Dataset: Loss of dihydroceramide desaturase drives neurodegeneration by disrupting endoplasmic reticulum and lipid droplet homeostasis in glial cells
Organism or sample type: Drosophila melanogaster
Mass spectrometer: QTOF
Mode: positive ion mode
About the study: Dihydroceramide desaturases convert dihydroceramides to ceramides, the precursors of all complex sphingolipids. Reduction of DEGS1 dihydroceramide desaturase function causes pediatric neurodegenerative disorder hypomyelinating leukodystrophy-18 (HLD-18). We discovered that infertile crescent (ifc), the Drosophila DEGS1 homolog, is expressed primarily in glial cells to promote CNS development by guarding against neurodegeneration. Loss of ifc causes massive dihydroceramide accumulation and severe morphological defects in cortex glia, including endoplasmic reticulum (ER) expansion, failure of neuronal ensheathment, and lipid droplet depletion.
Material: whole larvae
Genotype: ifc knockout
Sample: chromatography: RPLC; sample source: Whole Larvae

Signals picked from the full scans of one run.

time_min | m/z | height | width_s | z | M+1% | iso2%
1.58 | 86.060 | 2.5e3 | 13 | - | - | -
1.58 | 324.238 | 1.9e3 | 4 | - | - | -
1.58 | 128.071 | 1.4e3 | 4 | - | - | -
1.58 | 289.220 | 1.4e3 | 4 | - | - | -
1.58 | 258.135 | 3.9e3 | 4 | - | - | -
1.58 | 304.212 | 3.2e3 | 5 | - | - | -
1.58 | 92.057 | 3.2e3 | 9 | - | - | -
1.58 | 81.070 | 3.0e3 | 5 | - | - | -
1.58 | 143.088 | 3.0e3 | 3 | - | - | -
1.58 | 93.068 | 2.5e3 | 14 | - | - | -
1.58 | 418.154 | 2.4e3 | 6 | - | - | -
1.58 | 256.175 | 2.3e3 | 5 | - | - | -
1.58 | 298.099 | 2.1e3 | 4 | - | - | -
1.58 | 391.185 | 2.1e3 | 8 | - | - | -
1.58 | 240.148 | 1.9e3 | 4 | - | - | -
1.58 | 150.076 | 1.7e3 | 4 | - | - | -
1.58 | 169.088 | 1.6e3 | 7 | - | - | -
1.58 | 142.091 | 1.4e3 | 6 | - | - | -
1.59 | 412.197 | 9.0e3 | 7 | 1 | 23 | -
1.59 | 422.184 | 6.3e3 | 6 | 1 | 26 | 26
1.59 | 260.187 | 5.6e3 | 5 | 1 | 19 | -
1.59 | 210.112 | 5.5e3 | 8 | - | - | -
1.59 | 138.090 | 4.2e3 | 8 | - | - | -
1.59 | 441.789 | 3.6e3 | 5 | 2 | 76 | -
1.59 | 274.110 | 3.0e3 | 4 | - | - | -
1.59 | 201.111 | 2.9e3 | 6 | - | - | -
1.59 | 183.101 | 2.6e3 | 6 | - | - | -
1.59 | 201.127 | 2.6e3 | 5 | - | - | -
1.59 | 223.155 | 2.5e3 | 7 | - | - | -
1.59 | 253.163 | 2.4e3 | 7 | - | - | -
1.59 | 202.109 | 2.2e3 | 4 | - | - | -
1.59 | 103.074 | 2.2e3 | 4 | - | - | -
1.59 | 260.141 | 2.1e3 | 3 | - | - | -
1.59 | 380.257 | 1.9e3 | 5 | - | - | -
1.59 | 270.191 | 1.9e3 | 6 | - | - | -
1.59 | 225.115 | 1.9e3 | 6 | - | - | -
1.59 | 266.160 | 1.6e3 | 5 | - | - | -
1.59 | 283.104 | 1.6e3 | 6 | - | - | -
1.59 | 211.095 | 1.6e3 | 7 | - | - | -
1.59 | 284.170 | 1.6e3 | 6 | - | - | -
